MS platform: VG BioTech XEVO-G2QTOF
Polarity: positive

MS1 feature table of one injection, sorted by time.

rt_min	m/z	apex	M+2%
12.41	365.171	4.0e2	-
12.41	171.154	3.7e2	-
12.42	171.147	4.9e2	-
12.42	367.186	3.5e2	-
12.42	187.123	3.4e2	-
12.42	225.168	2.9e2	-
12.43	128.107	5.7e2	-
12.43	234.962	5.5e2	-
12.43	557.111	3.9e2	-
12.43	289.133	3.6e2	-
12.43	236.145	3.3e2	-
12.44	171.152	4.2e2	-
12.44	569.362	3.3e2	-
12.44	289.146	3.6e2	-
12.44	146.982	3.5e2	-
12.44	335.193	3.3e2	-
12.45	236.969	3.5e2	-
12.45	559.092	6.6e2	-
12.46	536.167	6.9e2	-
12.46	351.193	3.7e2	-
12.46	367.191	2.9e2	-
12.46	559.102	5.5e2	-
12.49	236.961	4.3e2	-
12.49	236.967	4.1e2	-
12.49	367.183	3.6e2	-
12.50	289.142	5.2e2	-
12.51	536.173	4.7e2	-
12.51	351.187	3.4e2	-
12.51	558.097	5.6e2	-
12.51	349.180	4.6e2	-
12.51	525.221	3.4e2	-
12.51	557.088	7.8e2	-
12.52	245.114	6.7e2	-
12.53	153.136	6.9e2	-
12.53	236.962	5.7e2	-
12.53	349.175	4.6e2	-
12.53	234.964	6.0e2	-
12.54	130.159	5.1e2	-
12.54	367.193	3.5e2	-
12.54	557.091	5.8e2	-
12.54	354.413	3.2e2	-
12.54	558.082	2.9e2	-
12.54	289.140	4.3e2	-
12.55	559.099	3.1e2	-
12.55	234.958	3.8e2	-
12.55	365.170	3.6e2	-
12.57	525.224	3.8e2	-
12.57	236.955	2.9e2	-
12.57	225.164	2.9e2	-
12.57	236.963	7.4e2	-
12.57	335.197	3.8e2	-
12.58	557.108	3.0e2	-
12.58	351.190	4.5e2	-
12.58	367.186	2.9e2	-
12.59	234.965	5.5e2	-
12.59	365.171	3.0e2	-
12.59	245.115	6.7e2	-
12.59	351.196	3.0e2	-
12.59	187.129	2.9e2	-
12.59	289.141	4.8e2	-
12.59	367.193	3.3e2	-
12.59	335.197	3.8e2	-
12.60	557.095	3.2e2	-
12.60	236.142	4.3e2	-
12.62	351.197	3.6e2	-
12.62	171.148	3.8e2	-
12.62	349.174	3.3e2	-
12.62	234.964	4.7e2	-
12.62	525.228	3.4e2	-
12.63	351.189	4.8e2	-
12.63	236.139	4.2e2	-
12.64	153.135	6.4e2	-
12.64	234.971	3.5e2	-
12.64	130.155	3.3e2	-
12.64	245.113	5.5e2	-
12.65	254.155	5.3e2	-
12.65	143.125	2.9e2	-
12.65	234.961	5.0e2	-
12.65	335.197	4.1e2	-
12.66	111.021	2.9e2	-
12.66	171.150	4.5e2	-
12.67	351.196	3.1e2	-
12.67	236.962	4.5e2	-
12.68	236.964	5.4e2	-
12.68	171.147	4.6e2	-
12.68	236.141	3.4e2	-
12.68	367.188	3.3e2	-
12.69	349.179	4.4e2	-
12.69	289.148	3.6e2	-
12.69	236.965	5.7e2	-
12.71	335.201	4.9e2	-
12.71	146.978	3.3e2	-
12.71	234.959	3.3e2	-
12.71	351.194	3.9e2	-
12.71	254.155	3.4e2	-
12.72	170.098	3.9e2	-
12.72	367.194	3.0e2	-
12.72	349.179	4.9e2	-
12.72	236.145	3.0e2	-
12.73	289.143	4.5e2	-
12.74	234.964	5.2e2	-
12.74	245.116	8.1e2	-
12.74	349.173	3.7e2	-
12.74	153.139	3.5e2	-
12.74	367.187	3.3e2	-
12.75	335.200	3.5e2	-
12.76	171.149	4.7e2	-
12.76	124.084	6.9e2	-
12.76	234.966	5.0e2	-
12.76	236.145	3.1e2	-
12.76	349.177	3.4e2	-
12.76	289.141	5.8e2	-
12.77	525.224	4.2e2	-
12.77	391.042	6.3e2	-
12.77	286.908	6.0e2	-
12.77	158.121	5.1e2	-
12.77	200.129	3.8e2	-
12.77	169.045	3.8e2	-
12.77	455.128	3.3e2	-
12.77	411.102	6.7e2	-
12.77	91.008	6.4e2	-
12.77	121.064	5.5e2	-
12.77	438.043	4.6e2	-
12.77	116.069	4.0e2	-
12.77	225.992	3.9e2	-
12.77	337.085	3.8e2	-
12.77	233.079	2.9e2	-
12.78	190.977	8.0e2	-
12.78	144.990	7.7e2	-
12.78	114.016	7.6e2	-
12.78	99.969	7.4e2	-
12.78	393.049	4.9e2	-
12.78	147.952	4.7e2	-
12.78	221.992	4.6e2	-
12.78	392.046	4.2e2	-
12.78	118.088	3.8e2	-
12.78	409.186	3.5e2	-
12.78	351.067	3.3e2	-
12.78	485.113	3.2e2	-
12.78	176.009	8.0e2	-
12.78	411.091	4.7e2	-
12.78	132.138	3.8e2	-
12.78	94.545	3.6e2	-
12.78	285.909	3.1e2	-
12.78	425.161	2.9e2	-
12.78	147.078	2.9e2	-
12.78	138.055	7.7e2	-
12.78	178.994	7.5e2	-
12.78	145.049	5.8e2	-
12.78	399.041	5.8e2	-
12.78	160.028	4.4e2	-
12.78	183.960	4.2e2	-
12.78	355.102	3.3e2	-
12.78	195.992	6.5e2	-
12.78	137.966	5.4e2	-
12.78	278.015	5.3e2	-
12.78	355.932	4.1e2	-
12.78	341.905	3.7e2	-
12.78	284.994	3.3e2	-
12.78	211.531	3.1e2	-
12.78	161.023	2.9e2	-
12.79	200.025	7.5e2	-
12.79	236.988	6.4e2	-
12.79	353.088	3.8e2	-
12.79	282.990	3.1e2	-
12.79	279.001	3.0e2	-
12.79	97.029	3.0e2	-
12.79	449.107	7.0e2	-
12.79	447.046	6.9e2	-
12.79	153.031	5.4e2	-
12.79	176.971	4.7e2	-
12.79	282.996	4.3e2	-
12.79	201.025	4.3e2	-
12.79	137.963	6.6e2	-
12.79	153.958	5.4e2	-
12.79	147.076	5.0e2	-
12.79	257.941	4.8e2	-
12.79	278.020	4.3e2	-
12.79	179.998	3.8e2	-
12.79	648.219	3.4e2	-
12.79	241.050	3.3e2	-
12.79	89.505	6.8e2	-
12.79	92.501	3.9e2	-
12.79	179.992	3.4e2	-
12.79	158.986	8.1e2	-
12.79	132.530	8.1e2	-
12.79	182.020	5.0e2	-
12.79	221.538	3.8e2	-
12.79	218.977	3.6e2	-
12.79	85.027	3.4e2	-
12.79	157.975	3.3e2	-
12.79	73.531	3.3e2	-
12.80	190.977	5.7e2	-
12.80	176.954	3.8e2	-
12.80	179.034	2.9e2	-
12.80	174.959	6.4e2	-
12.80	89.008	4.5e2	-
12.80	136.063	3.5e2	-
12.80	226.013	3.5e2	-
12.80	126.973	3.4e2	-
